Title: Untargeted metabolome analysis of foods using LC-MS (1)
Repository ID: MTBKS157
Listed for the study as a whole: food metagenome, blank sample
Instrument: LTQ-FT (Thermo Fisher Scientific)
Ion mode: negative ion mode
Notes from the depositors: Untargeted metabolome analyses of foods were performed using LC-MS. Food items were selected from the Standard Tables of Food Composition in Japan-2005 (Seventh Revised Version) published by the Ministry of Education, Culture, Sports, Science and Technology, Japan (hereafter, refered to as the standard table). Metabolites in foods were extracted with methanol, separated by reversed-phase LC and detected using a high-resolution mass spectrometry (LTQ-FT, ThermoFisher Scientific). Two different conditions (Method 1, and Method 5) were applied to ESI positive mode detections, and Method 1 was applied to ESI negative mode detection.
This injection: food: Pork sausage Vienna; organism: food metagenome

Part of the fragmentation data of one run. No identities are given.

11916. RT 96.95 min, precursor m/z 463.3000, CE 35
mass = { 139.956, 152.939, 195.983, 197.066, 265.235, 401.282, 402.336, 403.350, 419.213, 421.347, 445.273, 447.458 };
h = { 5, 2, 33, 2, 8, 19, 10, 100, 1, 3, 2, 2 };

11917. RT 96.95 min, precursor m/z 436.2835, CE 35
mass = { 128.007, 139.957, 196.078, 235.169, 307.362, 337.207, 375.376, 392.358, 393.347, 399.295, 400.289, 407.192, 418.352, 420.874 };
h = { 3, 6, 100, 1, 13, 2, 14, 7, 9, 1, 4, 1, 15, 2 };

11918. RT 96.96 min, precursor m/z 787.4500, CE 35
mass = { 441.289, 442.017, 454.327, 456.098, 457.208, 464.518, 701.980, 718.976, 726.614, 727.541, 748.663, 749.586, 750.396, 751.476 };
h = { 2, 1, 6, 100, 26, 5, 1, 2, 3, 2, 5, 4, 7, 13 };

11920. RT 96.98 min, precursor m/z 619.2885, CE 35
mass = { 205.222, 222.949, 241.003, 303.362, 315.066, 333.174, 439.284 };
h = { 2, 4, 24, 100, 41, 2, 50 };

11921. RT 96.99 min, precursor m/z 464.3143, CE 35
mass = { 139.978, 196.017, 403.363, 404.415, 421.342 };
h = { 3, 2, 100, 4, 3 };

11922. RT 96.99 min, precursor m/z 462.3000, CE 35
mass = { 140.001, 152.866, 195.981, 265.234, 399.318, 401.317, 402.059, 419.404, 444.290, 445.284, 447.327 };
h = { 6, 3, 100, 31, 1, 92, 2, 5, 1, 5, 5 };

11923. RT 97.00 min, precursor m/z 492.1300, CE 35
mass = { 202.852, 267.310, 295.253, 419.497, 434.326, 447.502, 449.329, 454.207, 455.417, 456.217, 457.426, 473.212, 474.385, 475.530 };
h = { 1, 1, 18, 1, 1, 1, 1, 42, 21, 100, 3, 3, 1, 3 };

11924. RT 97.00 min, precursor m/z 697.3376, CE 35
mass = { 503.336, 661.462, 679.702 };
h = { 100, 2, 1 };

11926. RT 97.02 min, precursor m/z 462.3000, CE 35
mass = { 140.007, 152.953, 166.087, 195.984, 208.922, 401.289, 406.084, 418.380, 419.264, 445.428, 447.316 };
h = { 7, 2, 1, 95, 2, 100, 1, 1, 2, 4, 4 };

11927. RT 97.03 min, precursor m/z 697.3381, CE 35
mass = { 503.339 };
h = { 100 };

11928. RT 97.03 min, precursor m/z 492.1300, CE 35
mass = { 295.330, 319.285, 326.171, 447.381, 454.188, 455.479, 456.308, 457.402, 459.462, 473.344, 475.507 };
h = { 21, 2, 1, 1, 51, 15, 100, 1, 1, 3, 2 };

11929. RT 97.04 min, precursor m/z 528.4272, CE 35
mass = { 171.127, 238.858, 253.926, 254.968, 264.025, 283.320, 285.202, 294.771, 301.130, 311.366, 383.724, 410.344, 433.134, 436.148, 444.055, 453.990, 456.157, 460.293, 468.354, 471.181, 472.266, 478.332, 484.553, 485.393, 492.306, 501.262, 510.216, 511.219, 513.329, 514.256 };
h = { 13, 3, 10, 3, 8, 13, 9, 3, 9, 10, 9, 13, 32, 19, 14, 3, 10, 8, 13, 26, 22, 11, 35, 3, 19, 25, 100, 99, 39, 30 };
